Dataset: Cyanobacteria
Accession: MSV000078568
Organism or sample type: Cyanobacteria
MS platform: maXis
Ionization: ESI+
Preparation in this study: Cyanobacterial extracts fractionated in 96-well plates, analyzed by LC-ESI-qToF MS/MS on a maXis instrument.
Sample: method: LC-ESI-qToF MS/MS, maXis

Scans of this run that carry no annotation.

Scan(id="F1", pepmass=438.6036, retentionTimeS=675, m_z=np.array([122.112, 135.002, 157.984, 158.959, 173.073, 238.909, 242.285, 251.042, 268.159, 268.296, 303.144, 340.198, 368.990, 369.085, 371.163, 404.247, 417.213, 435.896]), relInt=np.array([73.1, 76.9, 100.0, 78.9, 75.0, 67.3, 88.5, 73.1, 69.2, 69.2, 82.7, 86.5, 96.2, 82.7, 82.7, 78.9, 90.4, 71.1]))

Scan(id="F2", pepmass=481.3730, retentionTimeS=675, m_z=np.array([105.069, 127.148, 144.075, 208.056, 226.991, 228.273, 238.251, 248.138, 256.255, 268.142, 270.307, 320.866, 369.785, 373.657, 435.235, 438.913, 441.294, 442.298, 461.296, 474.797, 475.113, 478.319, 478.781, 479.245, 479.313]), relInt=np.array([20.1, 29.9, 20.1, 23.2, 25.3, 26.8, 18.0, 31.4, 16.0, 18.0, 22.2, 30.4, 18.5, 19.1, 22.2, 24.2, 100.0, 51.0, 25.3, 23.7, 26.3, 19.6, 29.4, 18.5, 18.5]))

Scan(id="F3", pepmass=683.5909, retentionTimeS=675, m_z=np.array([115.044, 148.109, 149.059, 152.977, 156.945, 184.887, 226.949, 227.958, 265.143, 268.993, 273.138, 290.016, 313.121, 315.149, 320.866, 341.167, 361.131, 362.926, 362.982, 381.133, 419.227, 430.115, 458.293, 477.150, 494.457, 494.574, 537.374, 551.331, 567.887, 573.430, 613.349, 615.331, 653.435, 681.413, 681.660, 681.702]), relInt=np.array([24.2, 24.8, 28.0, 23.6, 26.1, 26.1, 64.3, 34.4, 24.8, 27.4, 24.2, 28.0, 28.7, 24.8, 26.8, 23.6, 29.9, 68.8, 23.6, 26.8, 33.1, 31.8, 28.0, 26.8, 30.6, 41.4, 28.7, 27.4, 36.9, 26.8, 44.0, 26.1, 24.2, 100.0, 27.4, 27.4]))

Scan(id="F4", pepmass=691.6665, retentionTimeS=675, m_z=np.array([122.094, 129.986, 139.037, 156.993, 158.961, 182.194, 226.956, 243.048, 257.099, 261.217, 265.965, 266.974, 284.811, 294.879, 311.295, 320.153, 324.218, 350.895, 407.302, 411.251, 428.482, 465.239, 491.814, 523.274, 525.287, 532.780, 577.363, 579.388, 579.469, 580.395, 667.432, 687.523, 688.384, 688.463, 689.494, 689.766]), relInt=np.array([9.6, 17.0, 8.4, 10.6, 11.8, 8.0, 18.8, 7.6, 8.0, 8.6, 7.8, 9.4, 7.8, 8.8, 12.4, 7.8, 7.8, 9.4, 8.2, 12.2, 8.0, 20.6, 11.2, 8.8, 9.6, 8.4, 24.9, 34.9, 8.6, 16.2, 8.2, 7.8, 8.2, 8.0, 100.0, 16.2]))

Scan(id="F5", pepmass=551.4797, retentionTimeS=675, m_z=np.array([108.081, 156.074, 159.966, 229.146, 242.921, 247.204, 252.887, 255.231, 269.300, 270.307, 280.295, 282.943, 287.156, 326.983, 336.917, 349.186, 409.288, 425.210, 464.513, 467.183, 478.533, 481.257, 482.267, 493.568, 497.280, 507.032, 508.544, 518.319, 518.351, 537.301, 540.821, 548.568, 549.207, 549.334, 549.420, 549.841]), relInt=np.array([44.8, 43.8, 50.5, 57.2, 33.3, 38.1, 35.2, 42.8, 49.5, 38.1, 38.1, 38.1, 50.5, 33.3, 34.3, 38.1, 36.2, 36.2, 45.7, 50.5, 36.2, 82.9, 47.6, 71.4, 92.4, 40.9, 100.0, 45.7, 38.1, 40.0, 49.5, 50.5, 46.7, 39.1, 46.7, 39.1]))

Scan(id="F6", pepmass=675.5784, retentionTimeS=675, m_z=np.array([103.074, 119.087, 129.987, 132.985, 151.967, 158.967, 159.969, 165.009, 175.058, 199.990, 208.985, 226.949, 247.204, 248.203, 260.870, 267.104, 336.943, 338.142, 362.888, 362.924, 376.014, 404.924, 430.949, 469.922, 472.964, 485.800, 537.902, 562.796, 575.477, 583.899, 661.471, 671.389, 671.469, 672.435, 673.345, 673.776]), relInt=np.array([33.9, 38.0, 79.3, 31.4, 32.2, 71.9, 28.9, 30.6, 36.4, 38.8, 31.4, 100.0, 39.7, 34.7, 29.7, 33.9, 28.9, 31.4, 41.3, 55.3, 30.6, 32.2, 28.9, 47.9, 32.2, 47.1, 30.6, 33.9, 30.6, 31.4, 39.7, 42.1, 43.0, 54.5, 45.5, 39.7]))

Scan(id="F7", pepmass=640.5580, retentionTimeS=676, m_z=np.array([123.086, 129.985, 158.965, 170.091, 215.093, 226.955, 236.950, 243.940, 265.964, 282.321, 283.260, 283.318, 312.294, 331.968, 336.917, 336.957, 378.078, 401.937, 404.912, 425.123, 430.915, 434.177, 480.778, 492.559, 515.288, 544.326, 553.307, 570.313, 575.304, 591.308, 607.355, 625.358, 636.907, 637.263, 638.610, 638.690]), relInt=np.array([32.2, 33.1, 52.0, 43.8, 33.1, 72.7, 38.8, 31.4, 32.2, 30.6, 100.0, 35.5, 31.4, 36.4, 33.9, 36.4, 30.6, 98.3, 34.7, 30.6, 72.7, 33.1, 38.0, 30.6, 33.9, 34.7, 34.7, 59.5, 31.4, 33.9, 36.4, 32.2, 33.1, 34.7, 31.4, 43.0]))

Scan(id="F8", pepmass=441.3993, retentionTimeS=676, m_z=np.array([184.111, 186.090, 238.005, 261.121, 270.962, 271.149, 323.767, 353.289, 375.197, 377.096, 399.229, 438.231, 438.346, 438.503, 439.188, 439.228, 439.288, 439.355, 439.461, 439.506]), relInt=np.array([9.5, 9.7, 8.9, 7.2, 7.2, 8.1, 7.5, 7.9, 10.8, 7.9, 9.9, 8.1, 7.9, 100.0, 8.1, 8.1, 5.4, 8.3, 10.3, 64.2]))

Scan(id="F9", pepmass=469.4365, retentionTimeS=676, m_z=np.array([158.969, 162.937, 172.114, 197.977, 200.955, 206.990, 226.230, 226.949, 265.961, 268.958, 286.038, 287.139, 296.333, 315.166, 318.865, 321.054, 329.174, 336.822, 384.167, 402.073, 403.199, 427.282, 432.769, 464.563, 466.250, 466.314, 466.532, 467.333, 467.527, 467.789]), relInt=np.array([30.2, 23.3, 37.7, 28.3, 52.8, 22.0, 31.5, 46.5, 100.0, 26.4, 30.8, 31.5, 23.3, 34.6, 25.8, 28.3, 44.6, 25.2, 25.2, 26.4, 23.3, 36.5, 34.6, 22.0, 23.9, 28.3, 46.5, 24.5, 46.5, 32.1]))

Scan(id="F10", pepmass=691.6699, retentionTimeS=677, m_z=np.array([129.986, 200.945, 216.922, 226.949, 257.114, 268.964, 289.092, 309.278, 311.296, 343.185, 401.943, 420.891, 430.907, 447.243, 465.247, 466.241, 474.324, 486.901, 492.246, 492.543, 523.315, 554.827, 577.365, 577.416, 578.366, 579.311, 579.380, 580.391, 625.313, 688.392, 688.541, 689.409, 689.495, 689.584, 689.766, 689.927]), relInt=np.array([13.8, 9.2, 9.4, 18.9, 10.1, 9.9, 9.2, 16.9, 21.9, 10.7, 11.0, 11.6, 19.1, 11.0, 24.6, 9.4, 10.3, 9.6, 9.2, 9.2, 16.2, 9.4, 36.2, 18.0, 18.2, 10.3, 14.0, 19.7, 9.6, 11.4, 10.1, 14.9, 100.0, 11.8, 12.1, 11.8]))

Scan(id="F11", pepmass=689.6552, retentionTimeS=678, m_z=np.array([108.077, 158.960, 175.963, 216.915, 226.953, 227.967, 240.835, 271.075, 308.952, 312.217, 353.125, 354.933, 358.195, 362.933, 465.252, 467.274, 469.917, 487.724, 494.554, 495.580, 520.347, 571.302, 577.370, 578.381, 603.395, 608.337, 624.836, 633.457, 685.408, 686.449, 686.629, 686.945, 687.319, 687.385, 687.441, 687.535]), relInt=np.array([25.1, 20.4, 23.2, 19.4, 35.1, 22.3, 24.2, 25.1, 21.3, 23.2, 22.3, 26.5, 19.4, 31.3, 29.4, 45.0, 20.8, 28.4, 34.6, 26.1, 19.4, 22.3, 100.0, 21.8, 21.8, 19.9, 32.2, 22.7, 22.3, 49.8, 24.2, 23.7, 26.1, 61.6, 25.6, 36.0]))

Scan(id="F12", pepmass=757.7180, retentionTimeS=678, m_z=np.array([153.122, 158.964, 174.935, 197.970, 221.082, 226.953, 229.077, 235.119, 243.949, 247.211, 265.963, 294.938, 320.870, 331.149, 359.888, 362.934, 403.856, 420.888, 428.310, 430.913, 453.152, 469.932, 488.858, 573.283, 606.984, 657.342, 692.519, 696.348, 697.349, 698.370, 711.379, 712.386, 713.385, 714.386, 754.407, 755.450]), relInt=np.array([10.9, 7.4, 6.9, 8.0, 9.6, 12.9, 8.3, 7.6, 7.7, 7.4, 7.1, 7.1, 7.6, 6.8, 7.2, 14.1, 7.2, 7.7, 7.7, 6.9, 8.2, 7.2, 7.9, 9.3, 7.7, 12.4, 8.5, 12.1, 6.8, 7.4, 10.4, 94.3, 100.0, 34.0, 12.3, 22.0]))
